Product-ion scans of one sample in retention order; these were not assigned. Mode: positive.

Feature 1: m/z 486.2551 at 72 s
115.0861 4
140.0685 3
154.0849 10
183.1497 6
226.1160 8
244.1351 3
253.1523 100
254.1553 26
258.1109 8
259.0920 7
276.1130 8
373.1737 20

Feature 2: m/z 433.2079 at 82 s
110.0703 6
138.0538 7
147.0766 6
211.1059 25
244.1243 11
245.1333 5
262.1530 7
308.1575 100
337.1548 12
355.1640 5
391.1948 54
419.1929 13

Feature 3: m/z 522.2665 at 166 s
132.1019 17
180.0667 20
192.0656 25
198.1119 24
201.1223 18
210.0760 22
228.0868 21
246.0975 67
261.1219 17
279.1349 100
280.1339 18
307.1292 27
309.1453 31
319.1285 18
327.1547 82
355.1506 17
438.2220 49
468.2372 20

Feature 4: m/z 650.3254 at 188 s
192.0655 57
231.1711 66
291.0968 48
308.1248 58
319.0921 59
336.1197 60
338.1326 52
348.1176 57
349.1049 76
366.1286 76
384.1409 77
420.1733 50
448.1736 49
566.2809 93
596.2923 100
614.3012 48
632.3136 76
650.3248 63

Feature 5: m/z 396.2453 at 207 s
70.0665 26
84.0467 17
84.0819 27
86.0974 89
110.0719 32
115.0853 15
129.1024 100
131.1196 25
136.0755 30
183.1506 17
208.1029 15
226.1556 47
230.1497 21
231.1248 42
246.1637 16
271.1872 17
279.1324 30
327.2036 14

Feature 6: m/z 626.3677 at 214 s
132.1037 6
226.1190 12
231.1248 9
231.1691 6
351.2305 5
355.1632 7
488.7996 5
506.9590 5
519.3135 9
541.0058 10
549.6435 9
549.9783 9
550.3135 8
582.6676 5
583.0044 9
622.0272 5
623.0325 100
624.0360 26

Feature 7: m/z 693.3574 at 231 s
183.1498 25
198.1262 13
211.1448 24
226.1189 56
258.1073 27
321.1899 15
339.2021 35
355.1618 88
357.1753 13
426.2358 14
440.2519 14
454.2317 58
468.2451 100
470.2583 14
488.2698 13
539.3173 29
567.3151 94
585.3234 66

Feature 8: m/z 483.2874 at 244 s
70.0666 16
86.0978 8
98.0613 5
126.0544 5
129.1041 5
183.1496 26
195.1127 6
199.1075 5
211.1448 29
215.1395 100
216.1428 14
230.1134 9
294.1805 9
308.1973 18
312.1918 6
391.2339 13
409.2448 11
426.2704 8

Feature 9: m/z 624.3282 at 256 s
120.0811 14
129.1025 5
169.0971 3
199.1082 3
217.1335 6
219.1495 13
227.1024 7
245.1290 3
247.1442 6
264.1246 3
297.1590 3
326.1718 3
345.1821 3
475.9947 2
477.9886 3
540.0057 10
558.0170 3
622.0293 100

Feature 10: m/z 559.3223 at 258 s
72.0826 16
86.0975 42
185.1653 100
186.1682 11
200.1393 16
213.1602 34
216.0986 17
226.0823 11
228.1349 22
244.0930 51
253.1657 11
305.1612 16
322.1877 23
357.1779 12
358.1369 30
435.2724 24
471.2203 14
548.3546 18

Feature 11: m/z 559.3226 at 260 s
72.0822 17
86.0975 48
185.1652 100
186.1681 13
200.1404 17
213.1602 27
216.1001 17
226.0821 11
228.1352 25
244.0934 54
253.1678 10
305.1608 16
322.1878 20
357.1772 11
358.1383 24
435.2711 20
471.2195 12
548.3548 15

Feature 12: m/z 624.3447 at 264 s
86.0976 15
102.0557 8
156.1020 7
183.1127 29
201.1237 100
202.1268 10
211.1083 9
228.1348 14
229.1189 36
244.0926 15
305.1602 7
322.1879 17
357.1774 7
358.1351 9
435.2716 13
540.0054 8
548.3556 10
622.0289 86

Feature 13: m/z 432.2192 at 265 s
70.0668 6
72.0816 4
103.0548 4
120.0809 100
121.0848 9
141.1013 14
169.0972 20
197.1288 6
199.1053 12
217.1349 8
218.1419 5
223.1059 9
227.1026 27
245.1265 16
298.1502 10
316.1643 6
326.1716 10
413.2252 4

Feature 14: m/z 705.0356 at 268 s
120.0814 100
121.0850 13
129.1015 14
141.1020 13
169.0981 30
199.1087 20
217.1338 49
219.1485 97
220.1528 18
227.1023 51
245.1277 25
247.1439 75
248.1472 12
318.1805 12
326.1714 28
345.1804 22
444.2144 13
694.8689 12

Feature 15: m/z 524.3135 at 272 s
86.0973 9
119.0495 5
129.0656 4
136.0757 100
137.0784 9
214.1543 4
215.1396 4
240.0993 6
249.1596 27
250.1632 7
253.1664 4
258.1079 10
271.1768 7
277.1544 8
288.2043 9
371.1932 7
401.2882 9
514.3720 7

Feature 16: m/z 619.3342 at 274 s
120.0811 8
129.1007 7
136.0771 7
219.1491 5
247.1471 5
269.9377 5
326.1733 5
331.9550 9
351.9557 6
393.9702 15
413.9778 12
415.9730 15
455.9878 14
475.9936 21
477.9908 31
540.0057 100
541.0043 7
558.0161 30

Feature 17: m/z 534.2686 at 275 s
120.0809 100
166.0867 84
199.1082 26
216.1209 41
217.1334 54
221.1272 26
227.1025 61
245.1286 51
249.1230 55
251.1413 39
269.1504 23
279.1340 54
297.1476 47
315.1547 24
471.2253 64
472.2282 23
493.2466 50
523.2573 28

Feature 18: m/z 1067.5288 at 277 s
227.1050 14
261.1223 10
279.1346 25
326.1698 23
471.2253 11
491.2495 100
492.2542 32
493.2451 19
523.2525 21
570.2904 15
735.3708 66
736.3730 27
848.4200 10
983.4921 13
984.4854 9
1013.5043 21
1049.5156 20
1050.5190 11

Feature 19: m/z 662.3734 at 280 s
199.1074 8
245.1138 100
246.1167 14
296.1961 6
297.1859 13
298.1758 15
342.1818 10
355.1655 7
397.2439 27
398.2447 8
455.2652 13
468.3183 7
496.3125 27
497.3133 9
555.3279 7
583.3247 23
584.3270 7
622.0284 10

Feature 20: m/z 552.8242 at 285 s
86.0975 22
136.0760 83
137.0794 9
193.0974 100
194.1006 11
215.1391 10
221.0922 32
240.0976 8
243.1343 11
253.1662 8
258.1083 16
271.1762 14
288.2031 22
334.1761 9
371.1930 15
401.2877 20
514.3719 18
529.3452 8

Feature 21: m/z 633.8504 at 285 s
86.0977 19
136.0756 31
193.0975 20
271.1077 100
272.1111 19
288.2038 33
299.1032 42
301.1187 54
311.1026 27
319.1293 60
329.1142 29
347.1237 21
401.2872 24
514.3702 23
591.8293 49
592.3297 36
606.8331 34
607.3350 32

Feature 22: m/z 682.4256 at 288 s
70.0673 19
86.0979 45
169.1340 20
183.1484 48
185.1655 100
211.1438 47
213.1599 51
231.1707 94
324.2273 20
404.7276 50
405.2265 21
441.3081 34
461.2676 35
462.2744 37
510.8041 77
511.3072 52
567.3439 50
567.8455 37

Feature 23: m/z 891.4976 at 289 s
136.0758 47
169.1335 24
181.0957 42
186.0870 20
197.1292 18
211.1445 25
275.1037 20
292.1290 100
293.1329 20
342.2387 39
421.1718 85
422.1748 17
681.4182 34
681.9193 24
730.3795 16
888.5137 19
889.0170 16
891.5005 83

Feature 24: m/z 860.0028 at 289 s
169.1339 47
197.1285 36
230.1133 48
231.1701 28
240.0979 26
258.1083 61
338.1343 20
437.2042 29
441.3074 30
567.3138 21
615.8711 32
616.3721 21
730.9522 43
731.4521 37
850.4982 37
850.9983 36
851.4986 21
860.0029 100

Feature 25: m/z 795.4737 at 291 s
183.1493 30
199.1078 32
209.0927 27
211.1445 34
227.1025 25
231.1705 48
280.1654 39
308.1605 21
326.1712 33
393.2493 30
421.2450 22
439.2554 24
441.3066 36
680.3917 25
680.8934 20
736.9334 20
737.4352 22
795.4732 100

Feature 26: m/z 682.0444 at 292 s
86.0974 56
136.0743 26
183.1499 32
231.1705 100
232.1729 26
259.1080 32
280.1189 49
289.1173 27
307.1284 37
342.1470 34
370.1382 50
372.1550 32
382.1399 32
400.1490 41
418.1625 33
499.1822 59
511.1814 30
529.1928 73

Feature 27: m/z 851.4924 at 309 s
70.0672 15
86.0974 24
169.1335 69
183.1493 35
197.1292 18
211.1432 32
231.1701 66
324.2275 14
338.1364 64
409.2089 65
410.2126 13
437.2047 100
438.2079 27
441.3083 35
550.2873 36
551.2904 13
607.3112 15
630.8408 13

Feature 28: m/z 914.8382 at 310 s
199.1081 18
226.1186 21
227.1027 67
249.1278 22
296.1965 21
326.1718 49
340.1619 45
342.1782 23
453.2451 57
455.2673 36
475.2224 100
476.2264 25
583.3239 76
584.3301 29
635.3511 23
638.3522 29
653.3596 69
654.3688 26

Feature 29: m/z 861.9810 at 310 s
86.0967 5
101.0716 7
169.1324 12
183.1468 8
197.1303 6
211.1435 10
231.1692 5
338.1360 12
376.2199 5
409.2098 7
437.2043 16
438.2018 5
473.2752 12
550.2940 10
735.9161 5
812.4431 6
812.9470 7
861.9788 100

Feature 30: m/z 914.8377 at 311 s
199.1063 23
226.1188 23
227.1037 65
249.1286 25
326.1716 41
340.1629 42
342.1829 18
453.2481 51
455.2656 34
475.2224 100
476.2221 19
486.2758 18
583.3259 95
584.3252 38
635.3521 23
638.3531 37
653.3624 78
654.3634 37

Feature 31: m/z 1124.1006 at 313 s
197.1294 23
227.1029 79
230.1140 18
249.1294 24
296.1965 25
308.1947 18
326.1711 62
327.1742 20
455.2692 28
475.2224 100
491.2486 23
583.3239 90
584.3277 29
638.3506 34
735.3711 36
908.4850 21
1057.5355 38
1058.5425 20

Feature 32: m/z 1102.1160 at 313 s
199.1079 8
227.1023 34
249.1246 7
326.1713 33
342.1789 9
455.2671 11
472.2896 8
475.2225 100
476.2290 22
477.2232 7
583.3245 31
584.3282 11
603.2795 9
638.3501 7
751.4290 10
1046.6311 9
1057.5382 30
1058.5378 18

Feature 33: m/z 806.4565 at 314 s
70.0668 25
86.0975 31
169.1348 37
183.1483 23
197.1273 23
211.1449 23
231.1704 71
264.1229 19
339.1731 21
341.1861 35
359.1988 21
369.1817 39
376.2202 24
387.1926 31
452.2569 23
473.2766 100
474.2795 28
482.2647 35

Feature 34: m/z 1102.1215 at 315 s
199.1117 9
227.1021 33
228.1069 7
326.1691 38
342.1830 9
455.2668 16
475.2219 100
476.2246 30
583.3240 42
584.3254 18
603.2821 11
650.3851 7
751.4290 10
752.4343 8
1046.6274 14
1057.5377 38
1058.5464 23
1059.5295 9

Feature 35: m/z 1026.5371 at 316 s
136.0753 18
163.0611 11
173.1281 39
197.1296 13
201.1245 72
227.1013 15
296.1976 13
300.1920 100
301.1970 15
325.1094 17
326.1702 15
340.1620 23
453.2561 10
463.2568 28
475.2222 35
583.3255 10
638.3478 12
710.0295 11

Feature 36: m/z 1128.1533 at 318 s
233.1647 23
258.1082 12
261.1599 68
262.1627 11
292.1290 17
374.2436 56
375.2464 13
405.2140 16
421.1725 20
441.3066 35
534.2563 11
537.3071 16
665.3666 19
794.4088 54
795.4109 23
1012.5706 12
1013.0699 12
1128.1538 100

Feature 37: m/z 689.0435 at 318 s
136.0766 35
187.1079 100
188.1089 13
215.1026 10
271.1748 11
288.2047 16
401.2870 20
453.2088 9
469.7419 13
470.2429 12
483.7361 8
514.3748 12
604.7997 8
617.3426 14
617.6786 20
618.0124 11
642.4282 24
643.4377 12

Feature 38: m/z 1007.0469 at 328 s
201.1240 30
227.1036 66
249.1276 40
300.1915 65
326.1716 59
340.1624 51
342.1822 24
453.2453 32
455.2620 37
463.2533 25
475.2225 92
583.3239 100
584.3268 37
609.3401 25
638.3504 39
809.4174 23
933.5486 23
968.5261 22

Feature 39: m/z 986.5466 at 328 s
213.1589 22
227.1029 58
249.1262 36
326.1726 46
340.1595 53
342.1810 21
453.2462 35
455.2646 23
475.2218 100
476.2263 27
583.3229 69
584.3259 24
620.3461 22
638.3503 35
908.4884 19
924.5115 20
925.0092 24
933.5418 24

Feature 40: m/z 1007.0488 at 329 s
201.1238 36
227.1028 75
249.1267 35
300.1913 62
326.1711 49
340.1641 55
342.1813 29
365.2198 23
453.2491 32
455.2651 30
475.2227 100
476.2298 30
583.3248 80
584.3264 35
638.3506 35
908.4871 26
933.5361 23
968.5251 24

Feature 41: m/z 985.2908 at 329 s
150.0574 23
199.1071 28
213.1582 23
226.1198 28
227.1026 56
249.1258 25
326.1712 53
340.1624 45
453.2459 42
455.2672 24
475.2216 100
476.2271 37
583.3268 77
584.3310 24
620.3441 23
809.4245 21
908.4918 23
933.5414 23

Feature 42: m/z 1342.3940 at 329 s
227.1031 28
300.1914 10
326.1716 28
340.1616 9
409.2436 8
455.2651 14
475.2224 100
476.2265 20
583.3245 56
584.3284 17
603.2791 10
638.3513 24
968.5200 8
1032.6129 23
1033.6124 14
1057.5393 39
1058.5392 21
1071.5869 10

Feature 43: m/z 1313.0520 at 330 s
227.1020 24
296.1967 9
326.1699 21
340.1630 10
455.2634 11
475.2228 100
476.2264 17
537.3047 9
583.3232 45
584.3253 20
620.3450 12
638.3494 19
924.5030 9
984.5574 12
1032.6066 16
1033.6117 11
1057.5392 31
1058.5433 17

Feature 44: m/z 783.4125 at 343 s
129.0557 1
271.2402 1
391.1863 2
493.1539 2
507.2630 1
783.4119 100

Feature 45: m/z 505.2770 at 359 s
185.0412 7
325.2103 3
343.2241 100
344.2305 26
505.2768 30

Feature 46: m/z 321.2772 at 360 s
127.0759 5
139.0732 6
209.1514 100
210.1532 11
321.2767 12

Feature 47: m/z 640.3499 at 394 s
188.0950 7
220.0359 13
304.0778 8
337.2725 100
338.2779 23

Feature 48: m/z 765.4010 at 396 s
493.1519 3
619.3541 3
765.4044 100

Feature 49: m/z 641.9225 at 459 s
89.0590 11
131.0699 6
133.0853 17
155.1053 5
177.1111 10
639.4065 100
640.4114 58

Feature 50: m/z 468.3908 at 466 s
89.0611 57
133.0855 100
134.0901 19
177.1130 36
195.1242 11
221.1378 10
239.1510 16
283.1760 66
284.1782 8
466.5352 34

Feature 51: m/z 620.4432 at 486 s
287.9464 4
331.9553 10
351.9607 4
393.9717 27
395.9632 4
413.9778 15
415.9730 10
455.9865 19
457.9850 5
475.9931 25
477.9910 39
478.9848 5
494.0050 4
540.0056 100
541.0096 10
558.0186 36
602.0153 4
620.4414 94

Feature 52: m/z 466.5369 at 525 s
466.5346 100

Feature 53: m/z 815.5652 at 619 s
184.0730 86
185.0759 12
186.1241 3
284.8126 5
389.2471 3
505.3395 3
621.4209 3
679.4664 3
795.5521 5
813.5482 4
814.0521 4
815.5596 100

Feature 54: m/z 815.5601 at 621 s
115.0758 3
184.0739 100
185.0745 3
186.1281 4
505.3358 5
621.4156 3
812.6061 3
813.5543 4
814.0438 5
815.5605 96

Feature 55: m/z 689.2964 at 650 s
190.9007 4
195.0864 26
271.1854 2
299.2192 6
321.2073 4
327.2570 5
349.2326 2
383.3136 2
411.3470 5
412.3446 3
433.3277 4
521.3813 100
522.3842 28
523.3847 6

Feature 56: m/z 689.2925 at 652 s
190.9029 5
195.0882 20
271.1864 3
383.3139 2
411.3475 6
412.3552 2
433.3337 2
521.3803 100
522.3857 30
523.3885 5

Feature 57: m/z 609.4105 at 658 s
607.4248 7
609.4097 100

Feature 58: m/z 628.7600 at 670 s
327.2578 8
522.4621 6
628.7587 100

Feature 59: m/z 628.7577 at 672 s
175.1332 4
190.8988 4
389.2503 4
447.2911 4
467.3101 4
496.3254 6
628.7570 100

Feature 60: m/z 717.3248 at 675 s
195.0876 13
299.2218 4
321.2116 3
327.2613 2
355.2865 3
405.2914 2
411.3529 6
412.3503 3
433.3315 3
434.3328 2
547.3968 2
549.4131 100
550.4165 41
551.4180 11
621.4962 2
715.5099 2

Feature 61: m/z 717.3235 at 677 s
195.0878 14
271.1898 3
299.2219 2
321.2012 4
327.2500 2
355.2829 2
411.3456 3
439.3784 5
549.3157 3
549.4128 100
550.4156 37
551.4228 5

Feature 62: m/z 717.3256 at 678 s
195.0880 16
271.1913 3
299.2213 4
300.2242 3
321.2043 4
355.2840 3
383.3181 2
411.3548 2
439.3798 6
440.3816 3
461.3630 4
549.4122 100
550.4169 37
551.4180 6

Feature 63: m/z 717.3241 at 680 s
195.0876 12
271.1895 3
293.1755 3
321.2057 2
355.2898 2
439.3790 8
461.3604 4
549.4136 100
550.4167 42
551.4174 7
575.4280 3

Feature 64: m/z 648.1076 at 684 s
647.4348 23
647.4851 16
647.7665 13
648.1069 72
648.4400 100

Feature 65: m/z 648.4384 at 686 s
389.2593 5
409.7697 3
438.2872 5
535.4346 3
632.0895 4
648.4399 100

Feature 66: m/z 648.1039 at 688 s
409.2672 5
447.2941 4
467.3076 5
535.4377 4
648.1024 100

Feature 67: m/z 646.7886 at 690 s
409.2701 74
575.4285 100

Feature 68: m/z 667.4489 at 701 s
351.2260 3
394.2467 6
563.3685 4
621.4214 4
651.4330 4
651.7657 5
667.4493 100

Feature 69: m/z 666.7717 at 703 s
380.2488 9
394.2462 10
409.2615 13
505.3438 8
651.4406 9
651.7694 7
652.1050 7
666.7693 100

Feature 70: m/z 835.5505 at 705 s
483.2182 3
556.2428 4
557.2520 100
558.2563 42
559.2581 7
835.5515 26

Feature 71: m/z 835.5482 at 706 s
483.2173 2
556.2379 3
557.2526 100
558.2552 35
559.2576 10
835.5472 24

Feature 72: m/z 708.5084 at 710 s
439.2083 9
495.1882 7
495.2642 63
496.2639 22
551.3295 100
552.3298 43
577.4429 28
578.4465 6
607.3887 89
608.3934 46
609.3938 18
663.4531 88
664.4578 43
665.4453 5
686.1284 7
705.4716 11
705.5549 7
705.7964 7

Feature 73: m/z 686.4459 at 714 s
132.9844 5
135.0018 6
452.7934 6
481.3099 6
603.4587 9
670.7791 6
671.1055 5
683.4308 5
683.9502 5
686.4470 100

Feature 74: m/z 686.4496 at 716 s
394.2437 5
452.2783 4
510.3288 5
539.8571 5
629.4738 8
670.7735 5
671.1246 7
686.4507 100

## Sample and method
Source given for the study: food metagenome
Mass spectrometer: maXis
Preparation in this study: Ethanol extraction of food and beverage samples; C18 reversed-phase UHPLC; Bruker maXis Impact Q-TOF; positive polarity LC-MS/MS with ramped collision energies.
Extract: ethanol
Material: food and beverage
Method: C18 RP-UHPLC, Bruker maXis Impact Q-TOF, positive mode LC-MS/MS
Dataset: Global Foodomics dataset 3500
MassIVE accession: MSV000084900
